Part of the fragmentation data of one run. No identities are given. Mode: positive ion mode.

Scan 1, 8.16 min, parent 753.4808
753.489 42, 453.272 5, 452.270 22, 451.265 100, 445.310 4, 337.102 5, 326.202 7, 325.268 4, 325.197 37, 184.070 10

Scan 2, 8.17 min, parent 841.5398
841.540 100, 820.549 4, 782.403 3, 533.368 4, 497.354 4, 451.268 5, 417.292 5, 413.323 11, 211.127 3, 184.069 6

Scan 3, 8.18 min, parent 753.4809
753.488 90, 751.484 5, 533.379 6, 452.269 23, 451.265 100, 337.101 5, 326.202 7, 325.196 36, 184.072 15, 155.098 9

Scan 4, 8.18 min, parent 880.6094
864.591 50, 863.580 85, 503.302 10, 459.276 10, 452.266 36, 451.261 100, 229.215 19, 177.109 8, 141.160 10, 133.083 8

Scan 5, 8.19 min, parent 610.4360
608.870 39, 608.370 100, 564.375 24, 563.377 30, 396.375 23, 395.366 89, 389.249 28, 233.171 69, 175.128 63, 117.088 72

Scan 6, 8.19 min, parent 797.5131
797.514 100, 495.248 5, 452.271 17, 451.268 16, 370.295 22, 369.292 59, 366.136 11, 365.132 16, 337.098 7, 184.070 42

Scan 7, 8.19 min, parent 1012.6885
997.659 17, 996.668 47, 995.660 100, 503.305 7, 415.244 7, 273.237 12, 229.219 12, 177.111 8, 141.162 13, 133.081 6

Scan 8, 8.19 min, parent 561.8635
559.387 28, 553.350 20, 477.202 14, 326.204 13, 325.193 100, 301.105 11, 273.236 13, 261.107 80, 177.105 15, 133.086 20

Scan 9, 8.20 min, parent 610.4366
608.373 60, 447.291 30, 395.368 77, 389.249 29, 234.172 27, 233.170 78, 175.130 100, 157.117 33, 157.096 24, 117.087 78

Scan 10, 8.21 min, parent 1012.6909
1010.614 8, 997.668 33, 996.664 50, 995.665 100, 516.306 9, 459.265 8, 273.239 13, 229.212 12, 141.159 9, 133.082 8

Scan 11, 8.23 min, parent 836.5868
821.571 12, 820.563 46, 819.555 100, 679.391 11, 495.260 13, 459.271 12, 451.266 11, 257.078 17, 184.069 12, 133.084 14

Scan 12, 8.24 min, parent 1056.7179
1056.728 11, 1053.674 10, 1053.623 11, 1041.701 16, 1040.689 55, 1039.691 100, 591.421 17, 412.365 16, 411.364 40, 229.212 11

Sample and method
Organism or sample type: Homo sapiens
Mass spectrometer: maXis
Study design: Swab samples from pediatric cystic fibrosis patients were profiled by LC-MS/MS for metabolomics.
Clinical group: pediatric cystic fibrosis
Method: maXis LC-MS/MS
Project: Pediatric CF samples
Keywords: Cystic fibrosis, pediatric
